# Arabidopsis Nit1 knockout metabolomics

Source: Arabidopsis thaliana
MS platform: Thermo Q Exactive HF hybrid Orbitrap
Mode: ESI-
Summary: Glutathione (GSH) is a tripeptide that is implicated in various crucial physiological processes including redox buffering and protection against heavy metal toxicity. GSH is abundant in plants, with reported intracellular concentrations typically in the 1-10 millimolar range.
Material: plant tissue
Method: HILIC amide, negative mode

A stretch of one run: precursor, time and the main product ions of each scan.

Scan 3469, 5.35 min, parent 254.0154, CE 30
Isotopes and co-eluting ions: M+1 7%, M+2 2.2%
    61.987 100

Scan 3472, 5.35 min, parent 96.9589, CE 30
    78.958 5
    79.956 5
    79.961 1
    96.959 100

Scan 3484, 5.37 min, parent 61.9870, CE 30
    61.987 100

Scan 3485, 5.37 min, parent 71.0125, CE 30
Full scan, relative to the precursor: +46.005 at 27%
    53.002 11
    68.997 4
    71.013 100

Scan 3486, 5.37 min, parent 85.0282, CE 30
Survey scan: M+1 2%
    54.525 60
    55.018 100
    55.366 54
    57.033 61
    85.029 73

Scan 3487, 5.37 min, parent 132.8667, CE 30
    71.013 7
    72.992 3
    89.023 1
    115.003 10
    132.867 100

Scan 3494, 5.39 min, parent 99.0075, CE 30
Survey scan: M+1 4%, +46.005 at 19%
    71.013 100
    99.008 10

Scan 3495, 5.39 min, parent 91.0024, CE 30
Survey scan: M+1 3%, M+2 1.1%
    51.018 92
    67.023 100
    67.655 99

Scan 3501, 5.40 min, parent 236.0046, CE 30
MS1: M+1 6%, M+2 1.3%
    61.987 100
    142.998 11

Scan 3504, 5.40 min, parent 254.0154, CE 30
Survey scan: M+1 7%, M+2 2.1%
    61.987 100

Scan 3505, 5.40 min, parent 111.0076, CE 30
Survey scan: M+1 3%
    55.018 27
    83.013 100
    111.008 16

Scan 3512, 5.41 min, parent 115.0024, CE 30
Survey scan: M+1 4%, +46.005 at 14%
    59.013 7
    71.013 100
    101.053 6

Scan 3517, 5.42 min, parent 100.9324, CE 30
    73.028 19
    100.932 100

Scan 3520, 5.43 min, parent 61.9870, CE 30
    61.987 100

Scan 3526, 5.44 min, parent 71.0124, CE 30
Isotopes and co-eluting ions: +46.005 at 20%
    53.002 10
    55.982 1
    68.997 2
    71.013 100

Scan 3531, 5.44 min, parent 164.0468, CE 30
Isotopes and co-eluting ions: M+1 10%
    121.028 20
    149.023 100
    164.047 7

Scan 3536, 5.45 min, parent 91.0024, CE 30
    50.632 89
    55.567 91
    56.438 88
    57.935 100

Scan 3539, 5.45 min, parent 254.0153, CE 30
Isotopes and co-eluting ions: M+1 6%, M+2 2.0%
    61.987 100

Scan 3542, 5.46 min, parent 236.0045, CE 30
    61.987 100
    142.997 9

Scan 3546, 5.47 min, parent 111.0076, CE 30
    55.018 33
    63.055 3
    83.013 100
    111.008 18

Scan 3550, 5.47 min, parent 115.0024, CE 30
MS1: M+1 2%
    71.013 100
    115.002 5

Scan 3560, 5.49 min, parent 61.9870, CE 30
    61.987 100

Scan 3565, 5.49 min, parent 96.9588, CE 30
    78.958 1
    79.956 6
    96.959 100

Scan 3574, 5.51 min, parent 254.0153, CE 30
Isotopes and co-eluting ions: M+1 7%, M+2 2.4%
    61.987 100

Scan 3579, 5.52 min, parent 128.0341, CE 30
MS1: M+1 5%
    55.405 1
    58.160 1
    111.458 1
    120.046 1
    125.309 2
    128.034 100

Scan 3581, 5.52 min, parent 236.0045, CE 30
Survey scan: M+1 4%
    61.987 100
    142.998 10
    212.915 2

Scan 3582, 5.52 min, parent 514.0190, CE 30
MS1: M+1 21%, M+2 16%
    74.990 6
    79.956 2
    95.951 10
    96.959 72
    192.052 100
    241.002 53
    259.013 53
    274.990 10
    434.062 90

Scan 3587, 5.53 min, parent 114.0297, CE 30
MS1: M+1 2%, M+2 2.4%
    59.024 9
    71.024 27
    114.030 100

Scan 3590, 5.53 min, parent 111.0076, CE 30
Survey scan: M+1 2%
    51.414 2
    55.018 27
    62.511 2
    83.013 100
    111.007 15

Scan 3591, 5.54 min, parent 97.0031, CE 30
    78.958 17
    79.956 34
    97.003 100

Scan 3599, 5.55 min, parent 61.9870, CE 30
    61.987 100

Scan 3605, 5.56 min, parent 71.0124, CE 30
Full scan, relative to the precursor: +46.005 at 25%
    52.451 1
    53.002 11
    68.997 6
    71.013 100

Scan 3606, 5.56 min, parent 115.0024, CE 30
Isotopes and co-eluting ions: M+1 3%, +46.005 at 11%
    59.013 11
    71.012 100
    87.007 8

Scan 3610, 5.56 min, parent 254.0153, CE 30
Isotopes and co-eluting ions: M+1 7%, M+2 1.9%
    61.987 100

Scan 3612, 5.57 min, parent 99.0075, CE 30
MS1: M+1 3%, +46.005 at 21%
    53.002 2
    71.013 100
    99.008 12

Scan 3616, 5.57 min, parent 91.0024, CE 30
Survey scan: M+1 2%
    56.937 86
    63.828 89
    72.248 89
    79.274 88
    85.173 100

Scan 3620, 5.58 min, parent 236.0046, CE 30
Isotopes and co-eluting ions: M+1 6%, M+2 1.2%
    61.987 100
    142.998 10

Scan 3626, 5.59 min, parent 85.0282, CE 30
    55.018 76
    57.033 100
    65.886 70
    75.818 76
    79.795 71

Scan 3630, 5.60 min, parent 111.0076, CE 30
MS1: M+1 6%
    55.018 27
    83.013 100
    111.008 16

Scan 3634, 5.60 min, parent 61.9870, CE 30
    61.987 100
